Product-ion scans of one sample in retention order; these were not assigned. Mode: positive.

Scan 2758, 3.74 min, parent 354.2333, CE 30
(323.1288, 16)
(354.2329, 999)

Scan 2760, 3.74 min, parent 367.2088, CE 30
(55.0544, 13)
(81.0187, 15)
(97.1151, 13)
(194.1148, 19)
(266.1376, 14)
(291.1266, 17)
(294.1664, 17)
(309.1700, 15)
(331.1577, 23)
(349.2000, 45)
(350.2310, 14)
(367.2057, 999)

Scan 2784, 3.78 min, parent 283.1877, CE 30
(67.0542, 6)
(69.0700, 11)
(81.0701, 11)
(83.0855, 10)
(93.0699, 8)
(95.0857, 18)
(97.1012, 5)
(107.0857, 6)
(109.1013, 8)
(120.0808, 5)
(121.1012, 6)
(125.0962, 7)
(135.1168, 8)
(149.1323, 7)
(283.1881, 999)

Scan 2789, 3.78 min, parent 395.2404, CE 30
(377.2334, 6)
(395.2399, 999)

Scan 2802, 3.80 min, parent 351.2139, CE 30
(333.2039, 14)
(351.2144, 999)

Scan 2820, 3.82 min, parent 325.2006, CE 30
(57.0336, 103)
(67.0543, 74)
(69.0700, 87)
(81.0699, 122)
(83.0494, 74)
(93.0699, 92)
(95.0855, 95)
(97.0649, 168)
(97.1012, 79)
(107.0856, 99)
(109.1013, 137)
(113.0597, 71)
(119.0857, 75)
(125.0961, 71)
(133.1014, 166)
(151.1117, 99)
(159.0808, 78)
(233.1542, 111)
(271.1694, 126)
(289.1801, 284)
(307.1891, 162)
(325.1973, 999)

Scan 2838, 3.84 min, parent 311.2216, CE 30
(55.0544, 68)
(67.0543, 75)
(69.0700, 98)
(81.0700, 181)
(83.0492, 67)
(83.0856, 80)
(93.0698, 99)
(95.0855, 125)
(97.0648, 88)
(97.1012, 95)
(107.0855, 161)
(109.1014, 71)
(111.0802, 60)
(121.1012, 144)
(125.0963, 247)
(139.1118, 166)
(163.1116, 65)
(185.1164, 92)
(203.1274, 120)
(275.2009, 409)
(293.2115, 332)
(311.2193, 999)

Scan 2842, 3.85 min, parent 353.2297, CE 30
(335.2168, 6)
(353.2296, 999)

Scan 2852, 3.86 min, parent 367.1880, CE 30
(366.2259, 9)
(366.2788, 13)
(367.1998, 83)
(367.2819, 999)
(367.4023, 8)

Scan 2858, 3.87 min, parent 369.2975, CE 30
(272.1873, 8)
(369.2973, 999)

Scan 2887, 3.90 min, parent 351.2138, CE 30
(333.2028, 9)
(351.2142, 999)

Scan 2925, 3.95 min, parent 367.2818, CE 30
(52.0438, 7)
(81.0188, 9)
(81.0700, 9)
(86.0965, 9)
(94.0262, 9)
(95.0861, 9)
(119.0859, 10)
(151.0971, 7)
(166.0840, 8)
(180.1002, 9)
(194.1159, 21)
(220.1316, 9)
(222.1100, 18)
(256.9717, 9)
(323.2184, 8)
(367.2827, 999)

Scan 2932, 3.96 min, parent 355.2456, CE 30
(62.0600, 5)
(81.0335, 5)
(157.1019, 7)
(171.1171, 5)
(183.0799, 8)
(215.1067, 6)
(291.1952, 8)
(295.1315, 7)
(323.1284, 18)
(355.2448, 999)

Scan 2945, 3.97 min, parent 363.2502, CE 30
(120.0815, 5)
(256.2636, 13)
(275.1981, 7)
(277.1783, 6)
(300.2898, 24)
(301.2929, 8)
(345.2429, 5)
(363.2529, 999)

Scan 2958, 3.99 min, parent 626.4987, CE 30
(95.0855, 52)
(109.1014, 32)
(133.1009, 31)
(175.1483, 32)
(189.1638, 37)
(207.1747, 43)
(280.2637, 91)
(298.2745, 130)
(316.2850, 999)
(317.2874, 145)
(421.3442, 31)
(422.3510, 74)
(423.3538, 37)
(439.3572, 43)
(440.3598, 173)
(441.3645, 94)
(458.3718, 100)
(459.3772, 59)

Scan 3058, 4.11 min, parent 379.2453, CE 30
(120.0807, 6)
(379.2457, 999)

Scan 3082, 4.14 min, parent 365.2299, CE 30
(210.1101, 9)
(365.2294, 999)

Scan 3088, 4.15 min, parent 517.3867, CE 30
(104.0706, 8)
(141.0524, 20)
(517.3869, 999)

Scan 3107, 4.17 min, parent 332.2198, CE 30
(228.0297, 62)
(245.8440, 60)
(315.1938, 60)
(332.2226, 999)

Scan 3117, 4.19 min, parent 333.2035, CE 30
(332.2212, 15)
(333.0992, 6)
(333.2038, 999)

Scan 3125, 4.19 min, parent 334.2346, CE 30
(53.9042, 550)
(86.9396, 520)
(121.0181, 500)
(217.1464, 560)
(275.1994, 999)
(289.1802, 523)

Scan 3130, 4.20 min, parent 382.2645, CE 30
(59.0492, 25)
(382.2646, 999)

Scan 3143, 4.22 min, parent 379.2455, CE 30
(361.2354, 6)
(379.2457, 999)

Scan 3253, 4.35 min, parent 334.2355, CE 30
(76.0394, 21)
(76.9081, 12)
(93.0701, 14)
(107.0859, 16)
(125.0955, 14)
(133.1010, 12)
(135.1173, 17)
(175.1489, 12)
(175.9729, 11)
(195.1014, 22)
(259.2079, 28)
(260.1613, 13)
(263.8836, 13)
(289.1817, 32)
(334.2379, 999)

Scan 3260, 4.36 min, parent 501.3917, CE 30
(347.2582, 11)
(501.3916, 999)

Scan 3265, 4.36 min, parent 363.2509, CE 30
(67.0544, 6)
(81.0701, 8)
(86.0601, 8)
(86.0965, 8)
(95.0857, 7)
(107.0859, 5)
(109.1014, 7)
(119.0859, 6)
(181.1227, 7)
(219.1750, 9)
(237.1471, 8)
(291.1959, 6)
(300.2910, 10)
(345.2415, 15)
(363.2556, 999)

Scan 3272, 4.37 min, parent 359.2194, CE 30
(72.0808, 6)
(81.0699, 9)
(83.0855, 10)
(86.0965, 7)
(87.0441, 6)
(95.0856, 9)
(107.0855, 7)
(109.1010, 6)
(111.0805, 6)
(121.1011, 6)
(135.1170, 6)
(249.1467, 5)
(277.2142, 12)
(359.2192, 999)

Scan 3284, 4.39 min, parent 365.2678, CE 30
(57.0699, 70)
(69.0699, 32)
(81.0699, 23)
(85.0648, 51)
(93.0700, 20)
(95.0856, 26)
(97.0648, 25)
(107.0855, 21)
(109.0649, 19)
(109.1010, 20)
(121.1016, 22)
(135.0813, 18)
(135.1168, 41)
(153.1275, 26)
(177.1277, 29)
(180.0998, 52)
(210.1104, 38)
(263.2007, 74)
(329.2486, 29)
(347.2594, 188)
(348.2622, 31)
(365.2717, 999)

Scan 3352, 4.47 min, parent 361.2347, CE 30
(275.1616, 8)
(361.2351, 999)

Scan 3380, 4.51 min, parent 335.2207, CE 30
(81.0185, 35)
(220.1308, 999)
(318.2406, 54)
(335.2209, 34)

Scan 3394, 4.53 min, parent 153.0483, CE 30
(69.0640, 10)
(97.0585, 7)
(125.0539, 82)
(125.0649, 20)
(153.0484, 999)

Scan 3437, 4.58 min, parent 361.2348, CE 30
(263.1613, 8)
(361.2350, 999)

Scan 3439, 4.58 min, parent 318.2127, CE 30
(60.0444, 999)
(256.2649, 223)

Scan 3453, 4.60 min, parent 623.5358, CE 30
(74.0601, 999)
(296.2571, 66)
(328.2848, 644)
(329.2874, 74)
(491.2057, 63)
(499.2134, 145)
(501.2361, 58)
(517.2231, 236)
(518.2281, 83)
(529.2239, 169)
(535.2330, 83)
(545.2186, 673)
(546.2212, 192)
(563.2292, 283)
(564.2341, 153)
(573.2136, 283)
(574.2162, 88)
(577.2447, 118)
(591.2247, 84)
(595.2560, 59)
(605.2399, 654)
(606.2431, 212)

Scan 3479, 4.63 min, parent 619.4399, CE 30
(68.9397, 8)
(81.0700, 5)
(95.0853, 5)
(435.2559, 5)
(535.2706, 15)
(591.3715, 12)
(619.4464, 999)

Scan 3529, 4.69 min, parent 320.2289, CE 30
(319.2242, 59)
(320.2568, 999)

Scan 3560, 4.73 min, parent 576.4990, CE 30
(67.0543, 268)
(69.0699, 128)
(71.0855, 142)
(79.0543, 97)
(81.0699, 363)
(83.0856, 149)
(85.1012, 86)
(93.0699, 149)
(95.0855, 400)
(97.1012, 97)
(107.0855, 99)
(109.1012, 205)
(121.1010, 125)
(123.1168, 95)
(262.2531, 297)
(280.2636, 276)
(298.2741, 307)
(316.2851, 132)
(540.4774, 146)
(558.4883, 999)
(559.4919, 206)
(576.5068, 867)

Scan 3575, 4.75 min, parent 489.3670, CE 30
(59.0492, 58)
(210.1103, 999)
(211.1134, 46)
(302.2459, 56)
(489.3688, 505)

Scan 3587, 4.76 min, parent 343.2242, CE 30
(342.3716, 7)
(343.2244, 999)

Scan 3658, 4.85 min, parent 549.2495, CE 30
(421.2381, 87)
(422.2420, 160)
(423.2455, 65)
(434.2043, 115)
(435.2014, 45)
(448.2216, 47)
(449.2249, 46)
(450.2264, 45)
(462.1984, 73)
(463.2022, 36)
(494.2650, 248)
(495.2670, 151)
(504.2466, 31)
(521.2556, 62)
(522.2579, 999)
(523.2616, 683)
(524.2643, 51)
(532.2439, 43)
(533.2495, 52)

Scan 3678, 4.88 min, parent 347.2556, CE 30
(57.0699, 7)
(67.0545, 5)
(71.0854, 7)
(81.0700, 10)
(93.0695, 6)
(109.1014, 8)
(121.1010, 7)
(122.0962, 8)
(135.0801, 10)
(135.1170, 5)
(177.1276, 14)
(179.1428, 7)
(237.1455, 7)
(284.2953, 12)
(329.2468, 6)
(347.2559, 999)

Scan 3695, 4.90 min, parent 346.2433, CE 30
(67.0541, 10)
(69.0701, 12)
(71.0856, 23)
(81.0697, 12)
(93.0697, 10)
(95.0855, 15)
(107.0857, 10)
(109.1010, 10)
(119.0857, 12)
(121.1011, 11)
(133.1012, 12)
(135.0804, 11)
(135.1172, 11)
(147.1172, 11)
(177.1279, 16)
(257.1908, 9)
(275.2009, 8)
(284.2944, 28)
(305.2492, 9)
(319.2634, 8)
(329.2474, 8)
(346.2397, 999)

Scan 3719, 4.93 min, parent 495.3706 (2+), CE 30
(104.1070, 310)
(105.0699, 190)
(107.0858, 324)
(109.1015, 192)
(115.0756, 212)
(115.1125, 173)
(117.0910, 999)
(119.0862, 196)
(121.1014, 326)
(133.1018, 246)
(135.1173, 279)
(137.1328, 179)
(147.1167, 170)
(161.1328, 601)
(173.1527, 258)
(175.1327, 323)
(179.1437, 525)
(184.0734, 459)
(196.1333, 185)
(459.3801, 189)
(477.3575, 183)
(478.3424, 180)

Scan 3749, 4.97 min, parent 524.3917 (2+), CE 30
(115.0756, 229)
(115.1123, 199)
(117.0910, 999)
(119.0856, 280)
(121.1014, 347)
(133.1012, 281)
(135.1174, 226)
(145.1017, 160)
(163.1490, 158)
(173.1332, 271)
(173.1536, 263)
(175.1332, 320)
(191.1438, 190)
(209.1541, 238)
(219.1743, 222)
(233.1750, 165)
(250.1805, 174)
(270.2048, 166)
(309.2790, 203)
(505.4033, 311)
(506.4040, 426)
(507.4156, 181)

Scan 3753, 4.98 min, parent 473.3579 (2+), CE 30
(105.0703, 414)
(107.0858, 650)
(109.1015, 565)
(117.0912, 918)
(119.0857, 573)
(121.1012, 693)
(123.1171, 338)
(133.1013, 340)
(135.1167, 647)
(137.1330, 337)
(145.1012, 381)
(147.1169, 462)
(159.1175, 269)
(161.1332, 787)
(175.1329, 338)
(175.1496, 264)
(230.2492, 264)
(259.2066, 318)
(275.2012, 261)
(277.2164, 531)
(382.2755, 999)
(455.3515, 591)

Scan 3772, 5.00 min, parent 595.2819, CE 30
(66.0282, 26)
(66.0332, 62)
(448.2188, 15)
(460.2219, 20)
(461.2289, 51)
(462.2348, 51)
(463.2397, 15)
(493.2560, 15)
(506.2240, 37)
(507.2267, 14)
(533.2548, 31)
(534.2578, 361)
(535.2606, 165)
(536.2610, 11)
(565.2382, 15)
(566.2817, 17)
(595.2811, 999)

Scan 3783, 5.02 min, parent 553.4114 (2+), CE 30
(117.0908, 999)
(121.1014, 291)
(125.9478, 198)
(133.0871, 179)
(133.1013, 278)
(135.1175, 234)
(147.1159, 197)
(149.1333, 170)
(157.1026, 162)
(173.1538, 389)
(175.1333, 431)
(213.1117, 226)
(228.5379, 171)
(277.2207, 200)
(300.1810, 418)
(525.2748, 182)
(534.2560, 382)
(535.2581, 959)
(536.9612, 153)

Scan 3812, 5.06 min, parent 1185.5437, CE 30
(533.2531, 135)
(593.2734, 999)
(594.2748, 195)

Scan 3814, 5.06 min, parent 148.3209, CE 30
(133.1470, 957)
(137.4466, 999)

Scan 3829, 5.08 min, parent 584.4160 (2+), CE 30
(131.0854, 230)
(133.0860, 999)
(133.1011, 556)
(135.1169, 337)
(145.1012, 557)
(147.1168, 499)
(157.1011, 447)
(159.1168, 353)
(171.1166, 324)
(173.1325, 295)
(175.1484, 297)
(177.1114, 305)
(187.1478, 210)
(197.1319, 294)
(209.1322, 226)
(223.1466, 232)
(304.2638, 231)
(305.2668, 256)
(330.2284, 213)
(371.2299, 271)
(492.3620, 313)
(566.4260, 217)

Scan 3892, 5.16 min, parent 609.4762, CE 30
(89.0596, 68)
(133.0857, 39)
(309.2790, 753)
(310.2824, 398)
(460.2227, 35)
(461.2286, 89)
(462.2336, 106)
(463.2395, 74)
(521.2457, 33)
(547.2712, 67)
(548.2739, 443)
(549.2767, 999)
(550.2791, 96)
(577.2689, 45)
(581.3032, 37)

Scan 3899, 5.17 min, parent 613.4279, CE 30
(613.1665, 8)
(613.4286, 999)
(613.6378, 5)
(613.6907, 7)

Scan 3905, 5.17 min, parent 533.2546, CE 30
(447.2164, 7)
(460.2232, 7)
(461.2643, 22)
(474.2410, 26)
(475.2478, 6)
(505.2608, 26)
(506.2624, 6)
(507.2755, 8)
(518.2324, 6)
(519.2380, 5)
(533.2544, 999)

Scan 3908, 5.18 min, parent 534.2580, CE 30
(433.1983, 70)
(434.2488, 101)
(435.2540, 414)
(447.2169, 291)
(461.2338, 91)
(462.2412, 32)
(463.2867, 95)
(506.2316, 213)
(507.2753, 999)
(517.2579, 63)
(520.2477, 53)
(534.2614, 102)

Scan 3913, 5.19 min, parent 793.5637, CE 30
(792.6108, 7)
(793.1743, 6)
(793.5640, 999)
(793.9482, 7)

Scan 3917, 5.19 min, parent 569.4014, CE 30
(569.1675, 7)
(569.4023, 999)
(569.5894, 6)
(569.6370, 7)

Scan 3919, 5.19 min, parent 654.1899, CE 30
(309.2787, 220)
(310.2825, 268)
(465.2286, 104)
(494.1523, 229)
(503.2443, 142)
(504.2462, 93)
(521.2908, 98)
(522.2947, 91)
(549.2867, 244)
(550.2905, 140)
(566.2880, 375)
(567.2922, 197)
(575.2655, 113)
(576.2708, 84)
(593.2772, 141)
(594.1694, 999)
(594.2801, 101)
(595.1735, 221)
(609.3062, 90)
(635.2876, 321)
(636.2902, 226)
(654.1835, 82)

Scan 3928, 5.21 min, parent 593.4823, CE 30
(65.9210, 192)
(66.0324, 52)
(309.2791, 89)
(310.2821, 69)
(460.2262, 84)
(461.2331, 93)
(505.2218, 67)
(533.2551, 999)
(534.2587, 278)
(551.2636, 44)
(564.2360, 34)
(565.2812, 38)

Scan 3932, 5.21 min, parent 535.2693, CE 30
(434.1947, 99)
(435.2547, 220)
(436.2577, 538)
(437.2605, 189)
(447.2170, 52)
(448.2199, 404)
(449.2139, 107)
(462.2363, 98)
(463.2385, 73)
(464.2926, 114)
(465.2933, 48)
(507.2286, 220)
(508.2811, 999)
(509.2828, 569)
(510.2869, 40)
(518.2597, 71)
(519.2687, 50)
(521.2515, 45)

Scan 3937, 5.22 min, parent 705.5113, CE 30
(705.1870, 7)
(705.5115, 999)
(705.7689, 6)
(705.8353, 7)

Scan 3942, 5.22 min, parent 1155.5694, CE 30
(507.2768, 37)
(535.2703, 877)
(536.2734, 157)
(561.2862, 198)
(562.2892, 43)
(621.3072, 999)
(622.3106, 206)

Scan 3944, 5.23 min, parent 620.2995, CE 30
(69.0351, 158)
(459.2171, 35)
(460.2247, 68)
(461.2329, 100)
(473.2340, 35)
(533.2535, 104)
(561.2849, 999)
(575.2651, 31)
(589.2816, 31)
(593.2775, 111)

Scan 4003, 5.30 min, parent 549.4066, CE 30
(61.0329, 716)
(435.2545, 521)
(436.2575, 89)
(447.2162, 348)
(461.2329, 120)
(517.2603, 165)
(520.2466, 211)
(521.2929, 999)
(522.2941, 244)

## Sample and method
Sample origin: Medicago sativa (alfalfa silage)
MS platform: Thermo Orbitrap Exploris 120
Material: alfalfa silage
Method: positive mode
Treatment: no inoculation (water spray control)
Run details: sample source: CK Silage; chromatography: Reversed phase; Phenomenex Kinetex HILIC (50 x 2.1 mm, 2.6 μm); factor: No inoculation
Data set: Silage-derived flavonoids reprogram rumen microbiota to improve milk fat synthesis via rumen-mammary gland axis
